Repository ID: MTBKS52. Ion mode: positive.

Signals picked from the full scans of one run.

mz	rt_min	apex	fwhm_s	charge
716.641	16.51	2.8e1	10	-
514.487	16.51	2.5e1	9	-
555.534	16.51	2.3e1	6	-
558.465	16.51	2.3e1	4	-
721.530	16.51	2.0e1	5	-
622.582	16.52	6.6e1	5	-
662.612	16.52	5.6e1	5	-
662.448	16.52	4.5e1	4	-
649.587	16.52	4.3e1	6	-
273.157	16.52	3.7e1	5	-
673.582	16.52	2.2e1	3	-
139.988	16.52	2.0e1	4	-
528.510	16.52	1.8e1	4	-
628.535	16.53	3.9e1	6	-
586.486	16.53	3.4e1	4	-
146.984	16.53	2.9e1	9	-
655.550	16.53	2.3e1	5	-
648.592	16.54	6.1e1	13	-
692.636	16.54	3.6e1	5	-
509.451	16.54	1.4e1	2	-
676.621	16.55	5.0e1	4	-
556.548	16.55	2.7e1	7	-
641.528	16.55	2.4e1	5	-
729.638	16.55	1.8e1	7	-
615.507	16.56	3.7e1	9	-
215.123	16.56	3.0e1	10	-
471.316	16.56	2.1e1	5	-
170.092	16.56	1.4e1	4	-
616.534	16.57	5.9e1	4	-
678.627	16.57	5.6e1	12	-
567.527	16.57	4.6e1	6	-
619.534	16.57	4.5e1	6	-
688.617	16.57	4.5e1	10	-
705.627	16.57	2.9e1	6	-
634.585	16.57	6.3e1	3	-
666.622	16.57	4.8e1	5	-
265.956	16.57	3.8e1	5	-
158.966	16.57	3.4e1	7	-
558.453	16.57	2.5e1	9	-
547.460	16.57	2.1e1	2	-
